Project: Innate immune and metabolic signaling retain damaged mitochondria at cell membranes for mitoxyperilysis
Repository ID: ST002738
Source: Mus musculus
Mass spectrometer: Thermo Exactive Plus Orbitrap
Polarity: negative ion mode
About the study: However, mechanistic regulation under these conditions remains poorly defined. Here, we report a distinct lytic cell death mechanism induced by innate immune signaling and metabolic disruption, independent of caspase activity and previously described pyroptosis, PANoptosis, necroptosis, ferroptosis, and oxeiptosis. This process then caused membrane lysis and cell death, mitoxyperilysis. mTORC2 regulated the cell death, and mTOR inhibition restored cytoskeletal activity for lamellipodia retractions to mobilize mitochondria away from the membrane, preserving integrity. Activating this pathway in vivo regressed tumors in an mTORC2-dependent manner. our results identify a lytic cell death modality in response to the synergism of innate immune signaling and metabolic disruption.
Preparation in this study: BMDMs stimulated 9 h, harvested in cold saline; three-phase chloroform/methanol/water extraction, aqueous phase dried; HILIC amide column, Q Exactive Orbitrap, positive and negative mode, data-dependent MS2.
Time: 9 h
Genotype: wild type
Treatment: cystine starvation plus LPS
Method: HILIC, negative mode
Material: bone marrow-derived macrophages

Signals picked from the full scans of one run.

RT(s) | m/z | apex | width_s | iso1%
725 | 278.153 | 3.1e4 | 19 | -
728 | 313.132 | 5.6e5 | 43 | 22
728 | 415.150 | 3.2e5 | 10 | -
728 | 208.935 | 2.5e5 | 80 | -
728 | 287.055 | 2.4e5 | 24 | -
728 | 172.062 | 2.2e5 | 17 | -
728 | 406.040 | 2.1e5 | 26 | -
728 | 163.046 | 1.5e5 | 31 | -
728 | 171.103 | 1.3e5 | 19 | -
728 | 118.023 | 1.2e5 | 22 | -
728 | 390.170 | 1.2e5 | 9 | -
728 | 110.036 | 1.2e5 | 26 | -
728 | 147.066 | 1.0e5 | 43 | -
728 | 417.147 | 8.2e4 | 12 | -
728 | 211.061 | 8.0e4 | 31 | -
728 | 161.046 | 7.8e4 | 54 | -
728 | 308.098 | 7.1e4 | 26 | -
728 | 245.078 | 6.9e4 | 24 | -
728 | 229.144 | 5.9e4 | 19 | -
728 | 271.041 | 4.6e4 | 34 | -
728 | 75.023 | 3.1e4 | 14 | -
728 | 154.947 | 3.1e4 | 53 | -
728 | 228.033 | 2.9e4 | 17 | -
730 | 324.085 | 8.7e5 | 26 | 17
730 | 371.104 | 2.0e5 | 31 | -
730 | 194.046 | 1.5e5 | 14 | -
730 | 129.092 | 1.0e5 | 132 | -
730 | 250.981 | 6.8e4 | 22 | -
730 | 130.087 | 6.3e4 | 43 | -
730 | 176.002 | 5.7e4 | 19 | -
730 | 277.086 | 5.6e4 | 21 | -
730 | 328.063 | 5.3e4 | 21 | -
730 | 294.180 | 4.9e4 | 24 | -
732 | 204.070 | 5.6e5 | 22 | 14
732 | 283.052 | 3.8e5 | 21 | 10
732 | 234.080 | 3.5e5 | 29 | 9
732 | 329.085 | 3.1e5 | 21 | -
732 | 135.044 | 2.0e5 | 19 | -
732 | 380.043 | 1.6e5 | 24 | -
732 | 362.078 | 1.4e5 | 17 | -
732 | 332.128 | 1.4e5 | 12 | -
732 | 75.270 | 1.3e5 | 19 | -
732 | 215.010 | 1.2e5 | 229 | -
732 | 145.051 | 1.0e5 | 29 | -
732 | 91.633 | 9.5e4 | 17 | -
732 | 277.007 | 8.4e4 | 19 | -
732 | 382.041 | 7.4e4 | 21 | -
732 | 233.060 | 7.2e4 | 27 | -
732 | 75.643 | 6.8e4 | 17 | -
732 | 187.019 | 6.7e4 | 14 | -
732 | 229.119 | 6.7e4 | 17 | -
732 | 304.008 | 6.4e4 | 19 | -
732 | 304.117 | 6.3e4 | 19 | -
732 | 179.997 | 3.2e4 | 17 | -
732 | 175.001 | 3.0e4 | 21 | -
735 | 364.107 | 7.4e5 | 10 | 13
735 | 112.052 | 4.4e5 | 22 | -
735 | 203.050 | 4.4e5 | 14 | -
735 | 134.866 | 3.6e5 | 29 | -
735 | 259.130 | 3.0e5 | 12 | 8
735 | 220.971 | 3.0e5 | 34 | -
735 | 135.895 | 1.8e5 | 87 | -
735 | 240.046 | 1.7e5 | 22 | -
735 | 363.110 | 1.7e5 | 12 | -
735 | 135.971 | 1.3e5 | 36 | -
735 | 148.028 | 1.3e5 | 19 | -
735 | 571.290 | 1.2e5 | 12 | -
735 | 199.038 | 9.9e4 | 14 | -
735 | 270.057 | 7.7e4 | 29 | -
735 | 297.068 | 7.1e4 | 14 | -
735 | 199.170 | 7.1e4 | 12 | -
735 | 170.082 | 6.8e4 | 12 | -
735 | 202.960 | 6.3e4 | 12 | -
735 | 442.142 | 5.7e4 | 26 | -
735 | 96.977 | 5.2e4 | 17 | -
735 | 213.186 | 4.3e4 | 29 | -
735 | 150.025 | 3.3e4 | 14 | -
735 | 204.091 | 3.2e4 | 19 | -
737 | 238.049 | 3.5e5 | 22 | -
737 | 99.009 | 1.2e5 | 32 | -
737 | 169.062 | 1.1e5 | 12 | -
737 | 193.100 | 9.5e4 | 64 | -
737 | 132.900 | 8.1e4 | 56 | -
737 | 289.052 | 7.9e4 | 24 | -
737 | 249.088 | 7.7e4 | 17 | -
737 | 128.999 | 5.7e4 | 61 | -
737 | 334.056 | 5.0e4 | 10 | -
737 | 124.007 | 4.4e4 | 17 | -
737 | 202.072 | 4.1e4 | 15 | -
737 | 148.040 | 4.1e4 | 19 | -
737 | 297.084 | 3.9e4 | 19 | -
737 | 569.273 | 3.9e4 | 15 | -
737 | 163.040 | 3.9e4 | 19 | -
737 | 469.141 | 3.5e4 | 137 | -
740 | 260.044 | 3.1e5 | 22 | -
740 | 225.024 | 2.1e5 | 19 | -
740 | 219.068 | 1.7e5 | 24 | -
740 | 262.041 | 8.8e4 | 26 | -
740 | 293.114 | 8.4e4 | 19 | -
740 | 162.023 | 6.9e4 | 15 | -
740 | 96.960 | 6.7e4 | 59 | -
740 | 198.019 | 5.7e4 | 29 | -
740 | 284.267 | 3.5e4 | 37 | -
740 | 224.067 | 3.0e4 | 51 | -
742 | 236.079 | 4.8e4 | 22 | -
742 | 96.970 | 4.8e4 | 78 | -
742 | 276.978 | 3.9e4 | 37 | -
742 | 330.919 | 3.6e4 | 47 | -
742 | 130.996 | 3.2e4 | 68 | -
745 | 187.042 | 9.1e5 | 22 | 5
745 | 221.012 | 5.6e5 | 27 | 5
745 | 186.046 | 2.0e5 | 24 | -
745 | 298.989 | 1.6e5 | 34 | -
745 | 226.968 | 1.3e5 | 56 | -
745 | 523.286 | 6.7e4 | 20 | -
745 | 218.072 | 4.7e4 | 24 | -
745 | 235.045 | 4.7e4 | 24 | -
745 | 115.021 | 4.2e4 | 27 | -
745 | 316.121 | 4.1e4 | 29 | -
745 | 258.921 | 4.1e4 | 49 | -
745 | 270.975 | 4.0e4 | 29 | -
745 | 382.144 | 3.5e4 | 17 | -
747 | 263.022 | 8.1e4 | 29 | -
747 | 192.998 | 5.3e4 | 32 | -
747 | 568.269 | 5.3e4 | 22 | -
747 | 283.011 | 4.3e4 | 24 | -
749 | 524.299 | 7.4e5 | 15 | 25
749 | 621.306 | 2.9e5 | 12 | 27
749 | 449.204 | 1.9e5 | 10 | 27
749 | 241.119 | 7.8e4 | 20 | -
749 | 71.013 | 4.5e4 | 51 | -
749 | 623.323 | 4.5e4 | 12 | -
749 | 187.003 | 4.4e4 | 20 | -
749 | 293.033 | 4.0e4 | 20 | -
749 | 520.267 | 4.0e4 | 17 | -
749 | 184.062 | 3.2e4 | 29 | -
749 | 251.005 | 3.1e4 | 44 | -
752 | 522.283 | 2.6e5 | 29 | -
752 | 304.946 | 7.4e4 | 61 | -
752 | 258.055 | 6.8e4 | 29 | -
752 | 643.290 | 5.7e4 | 17 | -
752 | 645.306 | 5.1e4 | 15 | -
752 | 510.320 | 3.2e4 | 12 | -
754 | 164.836 | 4.1e5 | 10 | -
754 | 416.128 | 2.9e5 | 12 | 23
754 | 376.224 | 1.8e5 | 15 | 18
754 | 350.151 | 8.4e4 | 15 | -
754 | 412.201 | 7.3e4 | 17 | -
754 | 291.102 | 5.4e4 | 34 | -
754 | 452.105 | 4.5e4 | 24 | -
754 | 108.020 | 3.5e4 | 20 | -
754 | 93.034 | 3.3e4 | 56 | -
754 | 133.051 | 3.0e4 | 29 | -
757 | 152.023 | 2.5e5 | 22 | -
757 | 494.252 | 5.6e4 | 20 | -
757 | 750.355 | 5.4e4 | 10 | -
759 | 279.102 | 2.0e5 | 22 | 16
759 | 401.134 | 1.4e5 | 17 | -
759 | 137.036 | 9.0e4 | 22 | -
759 | 158.939 | 7.2e4 | 78 | -
759 | 252.087 | 5.7e4 | 15 | -
759 | 625.337 | 3.7e4 | 7 | -
762 | 114.031 | 6.6e5 | 22 | 3
762 | 193.013 | 6.3e5 | 22 | 5
762 | 97.004 | 5.2e5 | 22 | -
762 | 146.082 | 2.9e5 | 24 | -
762 | 194.046 | 9.1e4 | 17 | -
762 | 219.101 | 8.3e4 | 34 | -
762 | 496.268 | 7.5e4 | 15 | -
762 | 332.076 | 5.0e4 | 27 | -
762 | 403.132 | 4.6e4 | 17 | -
762 | 298.070 | 4.6e4 | 20 | -
764 | 88.040 | 1.9e5 | 12 | -
764 | 158.034 | 1.4e5 | 24 | -
764 | 140.010 | 1.0e5 | 24 | -
764 | 425.138 | 6.8e4 | 12 | -
764 | 322.077 | 6.6e4 | 32 | -
764 | 595.289 | 6.0e4 | 12 | 28
764 | 296.100 | 5.2e4 | 24 | -
764 | 389.162 | 4.7e4 | 12 | -
764 | 71.050 | 3.4e4 | 32 | -
769 | 164.836 | 7.1e5 | 10 | -
769 | 585.341 | 5.1e5 | 10 | 30
769 | 198.954 | 1.2e5 | 52 | -
769 | 158.847 | 1.1e5 | 12 | -
769 | 148.991 | 5.6e4 | 56 | -
769 | 340.224 | 5.0e4 | 32 | -
769 | 342.240 | 3.9e4 | 44 | -
769 | 378.216 | 3.2e4 | 22 | -
769 | 197.958 | 3.0e4 | 49 | -
771 | 316.167 | 5.3e5 | 15 | 15
771 | 72.943 | 4.0e5 | 56 | -
771 | 583.326 | 2.9e5 | 10 | 31
771 | 290.088 | 1.3e5 | 17 | 17
771 | 201.054 | 9.5e4 | 34 | -
771 | 352.143 | 6.4e4 | 15 | -
771 | 585.305 | 6.4e4 | 10 | -
774 | 262.060 | 3.0e5 | 29 | 9
774 | 259.130 | 2.3e5 | 15 | 10
774 | 224.060 | 8.9e4 | 17 | -
